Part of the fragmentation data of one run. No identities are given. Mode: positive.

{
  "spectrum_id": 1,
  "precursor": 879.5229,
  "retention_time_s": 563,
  "mz": [226.9564,243.0816,315.1123,329.1138,543.2955,671.3408,672.3499,709.4022,710.3799,808.5169,833.4712,862.5096,877.5048,879.5236],
  "I": [18,24,21,16,20,45,26,19,16,19,70,22,51,100]
}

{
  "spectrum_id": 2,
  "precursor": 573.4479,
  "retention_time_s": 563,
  "mz": [142.9488,157.0989,225.1259,277.1624,307.9574,326.1070,342.2089,349.2514,359.2268,390.2434,411.4367,496.4290,533.3525,573.4503],
  "I": [10,8,8,8,10,9,12,8,8,9,9,8,8,100]
}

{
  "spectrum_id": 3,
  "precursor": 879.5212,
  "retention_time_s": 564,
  "mz": [315.1068,543.2936,545.3159,575.2854,671.3425,709.3943,710.4052,711.4063,712.3970,769.4494,833.4756,834.4794,877.5055,879.5251],
  "I": [9,7,7,8,12,8,10,7,12,7,12,11,41,100]
}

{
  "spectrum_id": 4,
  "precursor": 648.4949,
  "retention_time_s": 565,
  "mz": [229.1423,274.2156,286.2485,304.2184,341.1973,342.2937,369.1781,369.4078,370.1856,521.3300,609.3290,626.3420,635.4154,648.4935],
  "I": [7,8,7,8,8,7,11,8,15,6,6,6,11,100]
}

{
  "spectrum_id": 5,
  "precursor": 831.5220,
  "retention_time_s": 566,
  "mz": [301.0855,373.1076,385.1814,521.3103,664.4209,693.4265,703.3971,704.4058,743.4359,761.4797,765.5106,813.5038,829.5120,831.5251],
  "I": [5,6,10,11,13,4,5,5,4,6,9,8,10,100]
}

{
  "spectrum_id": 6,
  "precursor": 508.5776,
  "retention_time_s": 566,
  "mz": [165.1281,169.9986,256.2945,270.3163,289.1786,299.3044,323.1806,417.3152,432.3911,450.3875,499.8625,503.2948,506.3849,508.5759],
  "I": [8,9,9,10,9,9,9,14,12,11,8,8,10,100]
}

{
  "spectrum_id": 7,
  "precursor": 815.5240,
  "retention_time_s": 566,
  "mz": [160.1192,175.9510,236.2128,472.2344,495.2905,522.3120,535.2991,536.2979,709.4099,728.3990,811.5173,812.5425,813.5121,815.5284],
  "I": [8,9,8,8,18,12,12,9,12,9,22,11,12,100]
}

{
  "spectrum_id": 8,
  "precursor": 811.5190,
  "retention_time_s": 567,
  "mz": [337.2750,495.2913,496.3055,497.3165,498.3070,521.3071,535.2958,569.2883,709.4142,738.4426,807.5151,808.5259,809.5200,811.5151],
  "I": [24,42,23,21,20,19,19,16,19,18,54,72,45,100]
}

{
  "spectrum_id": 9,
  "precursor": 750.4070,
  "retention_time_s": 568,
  "mz": [206.1245,311.2583,399.2112,587.5418,588.4705,653.3091,653.3903,654.3091,709.3790,710.3829,711.3860,712.3779,713.3919,747.5107],
  "I": [6,8,6,8,7,7,6,7,100,53,57,34,7,15]
}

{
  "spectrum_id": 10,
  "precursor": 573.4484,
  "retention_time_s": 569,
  "mz": [158.9828,319.2708,374.6821,399.4101,409.7143,422.9776,447.3931,474.2909,539.7557,557.7896,570.2825,571.4206,571.4784,573.4495],
  "I": [1,1,1,1,1,1,1,1,1,1,1,1,1,100]
}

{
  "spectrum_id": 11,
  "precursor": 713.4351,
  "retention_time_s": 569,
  "mz": [177.0562,194.0658,306.1851,307.1886,322.1852,338.2136,370.1848,535.4323,598.4741,644.5027,692.3788,709.3800,710.5579,713.4362],
  "I": [2,2,2,2,3,2,4,2,2,2,2,2,2,100]
}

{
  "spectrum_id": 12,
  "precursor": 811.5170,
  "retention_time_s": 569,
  "mz": [349.2250,495.2956,496.2941,497.3103,498.3110,552.2981,553.2706,688.3917,709.4080,711.4146,807.5143,808.5199,809.5315,811.5164],
  "I": [17,39,27,24,19,23,21,18,39,18,100,69,79,84]
}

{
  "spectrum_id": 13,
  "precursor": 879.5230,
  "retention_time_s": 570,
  "mz": [185.0400,315.1032,449.1765,545.3103,546.3240,671.3563,711.4037,712.4043,751.4028,753.4274,815.5151,861.5187,877.5032,879.5196],
  "I": [16,18,17,35,16,18,18,26,28,48,18,23,18,100]
}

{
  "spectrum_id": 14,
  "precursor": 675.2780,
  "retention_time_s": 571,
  "mz": [227.1759,421.2383,497.2202,503.2390,549.2872,550.2838,551.2787,571.2637,599.2747,600.2604,616.2665,617.2592,673.4470,675.2772],
  "I": [14,14,21,15,100,34,12,26,17,13,17,14,21,78]
}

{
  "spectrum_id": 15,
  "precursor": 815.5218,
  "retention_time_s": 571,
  "mz": [147.1144,150.9900,305.2144,307.1577,314.2725,495.2996,519.2796,521.3148,535.2687,711.4382,811.5164,812.5196,813.5148,815.5240],
  "I": [14,8,8,10,8,12,9,13,10,10,15,14,28,100]
}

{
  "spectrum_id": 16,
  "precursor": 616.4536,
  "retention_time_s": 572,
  "mz": [114.0521,115.0639,193.2005,244.1861,312.2645,349.3811,396.7572,448.3048,489.3716,598.4482,599.4371,613.4879,614.5091,616.4545],
  "I": [9,10,9,11,10,10,11,16,13,11,11,19,92,100]
}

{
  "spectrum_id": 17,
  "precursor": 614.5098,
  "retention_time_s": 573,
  "mz": [135.0996,173.1375,268.1837,290.2119,329.2196,343.2036,398.7026,448.3185,498.3952,510.2800,567.2781,577.3867,611.4240,614.5063],
  "I": [10,10,9,9,9,9,9,10,9,9,9,11,13,100]
}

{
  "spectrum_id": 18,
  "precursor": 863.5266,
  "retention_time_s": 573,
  "mz": [123.0350,147.0493,287.0830,311.2035,407.1241,497.3062,541.2851,545.3172,559.2937,859.5746,860.5037,861.5130,861.8069,863.5316],
  "I": [11,12,11,11,11,17,14,25,14,12,13,38,14,100]
}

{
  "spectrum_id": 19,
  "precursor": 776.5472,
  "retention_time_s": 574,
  "mz": [285.2423,301.0895,371.1736,373.1118,469.2766,541.2949,555.3150,584.5162,602.5408,612.3771,679.4007,693.4218,707.4294,763.4955],
  "I": [24,42,21,24,74,58,29,32,21,26,58,100,44,54]
}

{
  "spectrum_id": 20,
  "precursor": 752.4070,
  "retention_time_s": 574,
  "mz": [299.2528,478.2307,497.3083,653.3656,654.3114,694.3566,709.3795,710.3797,711.3818,712.3798,713.3826,749.4748,749.9782,750.4898],
  "I": [9,12,8,8,9,8,100,69,77,25,9,14,8,31]
}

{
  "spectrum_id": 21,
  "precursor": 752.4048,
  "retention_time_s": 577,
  "mz": [313.2758,497.3035,631.4185,652.4754,693.3569,709.3807,709.4872,710.3795,711.3835,712.3838,713.3798,749.4785,750.4755,750.5175],
  "I": [7,8,9,7,14,100,9,74,76,41,10,14,15,19]
}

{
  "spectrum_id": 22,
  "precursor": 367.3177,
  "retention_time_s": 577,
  "mz": [138.8873,144.0956,145.1049,162.0289,214.8941,259.2310,292.0422,294.1344,318.1516,326.3333,327.3696,365.1924,365.3070,367.3189],
  "I": [6,5,9,6,7,6,5,8,7,7,7,6,5,100]
}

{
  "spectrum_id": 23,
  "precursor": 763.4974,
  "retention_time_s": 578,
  "mz": [285.2423,291.1921,313.2677,417.3297,469.2766,483.3867,495.2925,509.2586,538.3115,545.4070,747.4944,760.4670,761.4615,763.4957],
  "I": [7,6,6,6,7,6,18,7,6,5,6,5,15,100]
}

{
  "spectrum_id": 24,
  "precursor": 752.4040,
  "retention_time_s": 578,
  "mz": [276.2551,410.2423,493.2453,693.3508,702.8116,709.3788,710.3851,711.3781,712.3754,713.3766,749.4851,750.3946,750.4860,752.4070],
  "I": [7,7,8,9,7,100,59,73,41,17,7,6,14,7]
}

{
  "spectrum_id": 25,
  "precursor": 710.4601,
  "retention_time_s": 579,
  "mz": [215.1421,216.0656,279.1937,289.1819,331.2268,367.3191,368.3207,407.1801,454.2586,522.1500,564.2291,693.9225,708.4518,710.4592],
  "I": [5,4,4,4,4,16,5,4,5,4,4,4,5,100]
}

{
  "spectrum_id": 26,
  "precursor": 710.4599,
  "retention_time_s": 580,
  "mz": [176.9132,215.1457,226.9525,313.2758,367.3181,472.2632,539.2701,676.3504,691.4236,707.4736,707.4973,708.4976,708.9504,710.4598],
  "I": [1,1,4,5,4,4,1,1,2,2,1,2,2,100]
}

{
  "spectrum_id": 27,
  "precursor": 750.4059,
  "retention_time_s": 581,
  "mz": [252.8836,313.2714,647.3351,693.3484,695.3552,696.3502,709.3766,710.3806,711.3793,711.4919,712.3784,747.4933,748.4740,748.5261],
  "I": [4,4,4,4,5,4,100,28,51,5,14,4,9,8]
}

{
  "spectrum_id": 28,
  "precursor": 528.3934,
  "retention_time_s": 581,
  "mz": [111.1167,144.9832,153.1030,226.9591,236.2034,299.1940,369.2274,402.7382,414.7736,489.7635,502.7320,524.5995,526.2839,528.3884],
  "I": [37,35,41,78,39,37,38,40,47,36,38,55,39,100]
}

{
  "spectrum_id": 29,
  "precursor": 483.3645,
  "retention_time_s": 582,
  "mz": [133.8392,226.9568,236.2369,270.2440,336.0690,363.6874,441.2968,453.8782,459.2793,466.4230,480.3596,480.5479,481.5558,483.3634],
  "I": [6,7,6,7,8,7,8,7,7,6,8,28,9,100]
}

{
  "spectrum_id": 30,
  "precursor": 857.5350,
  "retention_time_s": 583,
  "mz": [123.1144,129.0611,201.0129,315.1020,443.3563,494.5653,497.3132,522.0632,732.4248,811.4824,853.5267,854.5688,855.5367,857.5389],
  "I": [8,8,8,11,8,9,11,9,9,9,8,15,8,100]
}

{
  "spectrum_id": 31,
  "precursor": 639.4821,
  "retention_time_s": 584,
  "mz": [137.0582,277.1779,313.2715,351.2185,352.2208,559.2676,560.2754,589.4458,590.4479,591.4499,619.2856,621.4721,622.4770,637.3008],
  "I": [33,48,28,39,21,41,20,100,32,20,29,26,31,75]
}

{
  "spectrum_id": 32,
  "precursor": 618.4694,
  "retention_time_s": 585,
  "mz": [111.0432,121.0265,137.0597,151.0773,277.1852,294.2433,390.2933,392.2707,420.3054,421.3156,450.3171,600.4594,616.4816,618.4657],
  "I": [8,7,13,10,8,9,8,8,12,10,13,8,8,100]
}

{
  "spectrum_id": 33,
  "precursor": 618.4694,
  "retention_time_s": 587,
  "mz": [150.0655,151.0638,288.2051,320.2486,393.2807,420.3057,421.3130,422.3200,450.3153,451.3083,600.4593,615.4530,616.4468,618.4704],
  "I": [6,2,2,3,4,4,3,2,8,4,4,4,4,100]
}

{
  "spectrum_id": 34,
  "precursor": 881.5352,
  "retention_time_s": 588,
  "mz": [315.1088,382.1475,545.3091,671.3451,672.3500,673.3531,674.3519,711.4186,714.4182,793.4573,794.4556,878.6079,879.5163,881.5341],
  "I": [18,18,23,46,26,69,25,31,24,65,30,17,66,100]
}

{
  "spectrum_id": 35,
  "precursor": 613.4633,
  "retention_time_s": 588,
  "mz": [149.0669,163.0823,248.1244,323.1812,349.0621,357.2081,363.1725,405.9258,447.3562,511.1535,600.4500,609.4377,611.4789,613.4669],
  "I": [6,7,6,7,7,7,7,6,7,8,8,7,7,100]
}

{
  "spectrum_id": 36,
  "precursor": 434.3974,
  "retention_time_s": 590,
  "mz": [177.0645,200.0355,200.1058,248.1056,251.1212,323.1560,331.2818,364.1707,377.3265,384.2865,412.2167,431.7588,432.2818,434.3954],
  "I": [7,7,7,9,9,8,7,7,8,7,8,7,10,100]
}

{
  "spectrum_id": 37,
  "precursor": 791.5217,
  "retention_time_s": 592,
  "mz": [255.1901,301.1012,311.2563,362.2433,450.8129,469.2772,470.2874,496.3047,497.2952,527.4165,563.3125,611.4481,789.5045,791.5247],
  "I": [11,12,14,11,12,22,11,11,22,14,13,14,44,100]
}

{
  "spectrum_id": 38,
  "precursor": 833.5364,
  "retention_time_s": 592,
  "mz": [146.1185,301.0812,489.2461,490.2507,497.3071,521.3005,667.3241,703.4366,763.4946,767.4688,768.4707,830.5822,831.5187,833.5336],
  "I": [16,17,32,15,18,18,20,15,17,100,34,16,27,84]
}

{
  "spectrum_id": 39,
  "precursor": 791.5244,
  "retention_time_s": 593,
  "mz": [173.0564,437.3387,469.2819,494.5616,497.3115,498.3376,517.2716,518.2783,595.3859,655.5145,679.4044,710.4518,789.5017,791.5257],
  "I": [9,10,24,9,10,9,14,14,12,10,20,9,50,100]
}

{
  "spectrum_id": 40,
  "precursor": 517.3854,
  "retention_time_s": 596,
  "mz": [151.1517,190.0462,197.0906,224.2340,239.1372,262.2556,296.2960,319.2749,360.1745,428.3617,439.3725,514.5427,515.3625,517.3876],
  "I": [5,5,7,6,6,7,5,7,5,5,5,8,13,100]
}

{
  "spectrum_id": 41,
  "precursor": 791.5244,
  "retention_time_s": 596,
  "mz": [313.2744,314.2733,475.3292,497.3049,498.3068,517.2753,535.2901,536.2821,572.4470,611.4755,612.4684,629.4860,789.5040,791.5275],
  "I": [40,11,8,11,7,7,8,9,9,7,8,6,11,100]
}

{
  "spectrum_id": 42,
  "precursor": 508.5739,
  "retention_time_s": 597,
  "mz": [97.0118,120.0946,137.1338,155.0674,195.1400,254.1864,255.7787,256.2601,277.2386,301.2118,383.4594,471.7720,498.9821,506.3740],
  "I": [47,46,47,43,57,48,43,100,45,43,47,43,45,68]
}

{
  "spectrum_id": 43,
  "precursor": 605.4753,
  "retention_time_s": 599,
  "mz": [117.0691,133.1028,147.1187,275.2052,307.2282,313.2739,314.2766,331.2266,349.2372,587.4658,588.4663,590.4842,603.4012,603.4992],
  "I": [16,16,19,15,15,100,21,16,43,60,29,14,18,36]
}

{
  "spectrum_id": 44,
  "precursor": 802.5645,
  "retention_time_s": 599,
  "mz": [313.2750,373.1096,497.3085,569.3281,583.3487,625.3964,639.4054,679.4397,681.4202,719.4669,721.4503,761.4813,762.4872,789.5092],
  "I": [19,13,62,24,10,9,11,23,58,11,58,100,15,21]
}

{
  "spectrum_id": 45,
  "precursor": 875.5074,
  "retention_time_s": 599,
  "mz": [497.3100,537.2975,551.2834,552.2791,574.2671,721.4586,761.4818,762.4950,763.4865,807.5256,808.5309,809.5323,829.5035,830.5062],
  "I": [20,25,55,13,24,14,32,19,13,100,50,13,37,19]
}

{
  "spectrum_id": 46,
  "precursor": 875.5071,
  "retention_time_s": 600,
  "mz": [299.0729,337.1750,497.2988,537.3045,551.2794,552.2835,573.2642,681.4173,682.4257,761.4831,807.5272,808.5241,829.5099,830.5065],
  "I": [29,39,21,27,46,29,48,24,15,31,100,46,58,40]
}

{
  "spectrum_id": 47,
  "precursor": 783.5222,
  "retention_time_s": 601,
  "mz": [275.1964,313.2730,393.2976,394.2969,413.2691,414.2704,469.2855,497.3129,569.3318,589.4943,602.4900,626.3928,781.5176,783.5247],
  "I": [10,23,66,32,48,17,16,23,35,14,12,12,19,100]
}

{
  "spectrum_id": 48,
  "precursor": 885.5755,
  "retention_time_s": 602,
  "mz": [239.2383,301.1308,413.2645,414.2686,494.5682,495.2981,495.5693,496.3008,497.3028,713.3820,714.3899,815.5270,882.5522,885.5724],
  "I": [4,5,34,8,36,100,13,33,8,4,5,4,10,5]
}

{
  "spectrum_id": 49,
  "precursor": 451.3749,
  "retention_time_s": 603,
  "mz": [107.0919,235.0576,301.1526,331.7883,367.6915,393.2239,413.2649,414.2671,415.7428,448.3743,449.2429,449.3104,449.3551,451.3750],
  "I": [7,7,6,8,6,7,50,9,7,9,7,7,9,100]
}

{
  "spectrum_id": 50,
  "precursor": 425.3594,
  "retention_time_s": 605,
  "mz": [107.0488,150.0304,162.9396,183.0699,225.0377,257.0884,272.0959,288.9247,295.0088,360.3272,373.1657,404.2376,423.3431,425.3605],
  "I": [9,8,8,10,8,8,9,8,8,13,13,8,9,100]
}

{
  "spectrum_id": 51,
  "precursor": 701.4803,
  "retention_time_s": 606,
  "mz": [162.0568,259.2183,295.3099,360.3223,361.3277,380.2389,394.2996,432.2812,440.3530,555.4749,564.1727,663.4315,677.4489,701.4824],
  "I": [6,6,6,23,6,5,5,7,6,6,6,5,6,100]
}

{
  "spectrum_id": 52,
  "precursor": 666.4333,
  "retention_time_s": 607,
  "mz": [227.9627,339.1891,410.2281,430.9150,551.2472,566.2844,575.2606,593.2704,599.4288,657.3553,663.3874,663.5013,664.4277,666.4304],
  "I": [8,8,9,9,8,16,9,14,15,8,8,8,11,100]
}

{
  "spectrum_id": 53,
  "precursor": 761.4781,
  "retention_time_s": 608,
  "mz": [90.9766,285.2466,315.1900,317.2065,344.2443,349.8951,467.2580,477.2506,495.3031,533.2741,534.2701,537.6080,585.4512,761.4796],
  "I": [2,2,2,2,2,2,4,3,3,7,4,2,2,100]
}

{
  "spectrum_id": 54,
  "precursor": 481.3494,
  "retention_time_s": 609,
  "mz": [153.9116,169.9881,217.9890,241.2713,244.2888,424.2366,438.3376,439.1380,458.3543,466.4045,468.4269,479.3459,479.4157,481.3493],
  "I": [2,2,2,2,2,2,2,2,2,2,2,2,2,100]
}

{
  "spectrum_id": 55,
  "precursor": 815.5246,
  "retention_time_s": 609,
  "mz": [313.2735,314.2865,339.2898,355.1600,497.3111,498.3059,557.2677,559.2823,560.2834,797.7037,811.5838,812.5880,813.5098,815.5245],
  "I": [5,9,4,5,38,8,4,7,4,4,4,5,44,100]
}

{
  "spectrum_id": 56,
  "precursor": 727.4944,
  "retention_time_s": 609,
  "mz": [111.0432,258.1393,463.2334,473.3357,549.3929,559.5723,667.4902,686.4214,687.4048,724.4788,725.4105,725.4562,725.5045,727.4958],
  "I": [5,4,4,5,4,4,7,5,4,8,4,5,4,100]
}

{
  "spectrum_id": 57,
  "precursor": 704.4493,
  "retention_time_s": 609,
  "mz": [120.1446,123.1166,151.1196,177.0535,542.5168,563.4018,568.4206,599.2833,602.2933,674.8759,701.4939,701.9724,702.4873,704.4468],
  "I": [11,11,11,13,16,11,14,23,12,11,24,11,12,100]
}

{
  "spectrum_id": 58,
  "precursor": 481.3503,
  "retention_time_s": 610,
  "mz": [125.1300,159.1233,208.2034,225.2241,299.8036,370.2224,386.1684,393.0789,395.2561,413.2657,462.2701,464.3307,479.2667,481.3502],
  "I": [1,1,1,1,1,2,2,1,2,2,1,2,1,100]
}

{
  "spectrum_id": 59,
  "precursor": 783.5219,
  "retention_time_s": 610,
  "mz": [226.9558,247.1716,495.2906,496.3025,497.2988,547.3701,653.3843,654.3816,681.4144,682.4186,709.4509,780.5266,781.5047,783.5198],
  "I": [10,8,24,9,8,12,47,9,19,13,9,8,76,100]
}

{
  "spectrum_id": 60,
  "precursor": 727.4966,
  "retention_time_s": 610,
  "mz": [100.0780,173.1320,187.1595,241.0766,251.1332,285.2430,313.2782,335.1357,453.2468,538.5123,667.4631,685.4359,725.4980,727.4974],
  "I": [4,4,4,3,3,7,4,4,4,4,6,7,5,100]
}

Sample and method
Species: Cyanobacteria
Instrument: maXis
Preparation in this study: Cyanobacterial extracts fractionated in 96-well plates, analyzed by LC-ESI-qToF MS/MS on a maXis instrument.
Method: LC-ESI-qToF MS/MS, maXis
Project: Cyanobacteria
Repository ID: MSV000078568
